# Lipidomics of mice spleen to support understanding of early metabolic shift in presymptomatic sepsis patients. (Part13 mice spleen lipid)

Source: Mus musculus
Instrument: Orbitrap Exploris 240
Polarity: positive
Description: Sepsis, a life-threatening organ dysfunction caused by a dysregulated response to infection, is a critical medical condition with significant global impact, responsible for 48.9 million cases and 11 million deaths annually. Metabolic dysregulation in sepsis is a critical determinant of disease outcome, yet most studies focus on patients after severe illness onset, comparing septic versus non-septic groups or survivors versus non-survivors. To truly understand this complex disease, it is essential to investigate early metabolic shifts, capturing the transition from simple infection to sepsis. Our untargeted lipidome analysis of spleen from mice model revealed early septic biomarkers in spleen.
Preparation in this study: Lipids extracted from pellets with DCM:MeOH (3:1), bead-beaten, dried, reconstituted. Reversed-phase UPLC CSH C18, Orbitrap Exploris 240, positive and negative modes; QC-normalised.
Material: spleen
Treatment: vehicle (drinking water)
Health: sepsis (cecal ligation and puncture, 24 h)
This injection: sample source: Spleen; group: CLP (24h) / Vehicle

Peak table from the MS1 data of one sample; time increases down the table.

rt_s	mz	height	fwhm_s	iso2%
753	919.309	5.4e5	12	-
753	299.062	5.1e5	12	-
753	818.213	2.7e5	6	-
754	754.575	2.3e6	13	-
754	202.078	1.9e6	12	-
754	1100.266	1.5e6	11	94
754	728.559	1.2e6	13	-
754	1105.265	3.4e5	9	-
754	1087.250	3.1e5	12	-
755	934.340	1.3e6	12	65
755	933.324	8.3e5	12	-
755	1072.235	7.2e5	11	85
755	810.598	6.5e5	26	-
755	894.390	3.9e5	12	-
755	1088.251	3.6e5	12	39
755	907.314	3.1e5	10	-
755	1067.132	2.6e5	12	-
755	815.214	7.4e5	12	72
755	1049.205	3.1e5	6	-
756	1104.262	5.0e5	11	-
756	915.229	4.5e5	12	25
756	350.892	3.3e5	68	-
756	1086.247	3.2e5	13	-
756	203.081	2.9e5	11	-
757	785.654	9.9e5	14	-
758	914.232	5.5e5	14	-
760	965.302	1.6e6	11	-
760	968.301	4.9e5	10	-
761	780.591	5.3e5	12	-
761	936.270	3.0e5	6	-
762	964.301	1.8e6	11	-
762	967.300	8.7e5	11	-
765	1031.281	3.0e5	12	-
766	1046.295	3.7e5	11	-
766	1018.265	2.8e5	10	-
766	990.188	5.6e5	11	-
766	993.188	2.7e5	10	-
768	990.237	7.9e5	16	-
768	991.183	7.1e5	10	-
769	818.280	2.2e6	11	61
770	741.195	2.2e6	12	58
770	718.295	5.1e5	12	17
770	818.565	4.6e5	13	-
776	668.263	3.8e5	12	-
777	548.540	6.9e5	12	-
778	566.551	1.2e6	11	8
778	588.533	5.6e5	12	-
778	639.640	4.2e5	11	-
779	549.544	2.7e5	12	-
780	864.648	1.2e6	16	17
781	838.633	1.1e6	14	-
783	877.161	3.4e5	7	-
783	1025.264	2.8e5	10	-
783	814.633	3.3e6	17	-
783	1026.283	2.9e6	8	82
783	1005.166	2.0e6	7	84
783	1011.251	4.5e5	8	-
783	878.161	3.6e5	7	-
783	1010.326	3.0e5	12	68
784	990.185	1.6e6	7	60
784	989.187	1.1e6	7	-
784	967.211	1.1e6	7	-
784	879.159	3.7e5	7	-
785	1072.235	1.1e6	7	-
785	1074.235	1.1e6	7	33
785	969.209	1.1e6	8	-
785	1049.210	8.1e5	8	-
785	720.555	3.2e5	6	-
785	1089.248	4.6e5	7	-
785	1065.133	3.6e5	8	-
785	767.566	2.7e5	4	-
786	908.239	3.3e6	6	72
786	730.575	5.0e5	8	-
786	1052.154	2.7e5	7	-
786	891.210	2.6e5	5	71
787	1163.289	8.4e5	5	66
787	709.516	6.7e5	5	-
787	1162.290	6.7e5	5	-
787	1119.223	5.7e5	5	-
787	615.495	4.3e5	5	-
787	967.315	3.1e5	6	-
788	834.258	1.9e6	4	60
788	1310.250	8.2e5	4	-
788	1254.187	7.9e5	5	-
788	610.541	6.9e5	4	-
788	1258.184	5.2e5	5	-
788	1176.294	4.6e5	5	77
788	1068.042	3.9e5	3	-
788	484.384	3.4e5	7	-
788	1002.286	3.4e5	6	-
788	496.421	3.1e5	8	-
788	572.437	2.6e5	8	-
789	651.145	2.4e6	4	46
789	795.182	1.4e6	3	-
789	1255.187	1.1e6	5	-
789	1059.258	8.0e5	5	-
789	803.286	8.0e5	3	-
789	1058.256	6.6e5	6	-
789	952.262	5.5e5	3	-
789	798.180	5.4e5	3	-
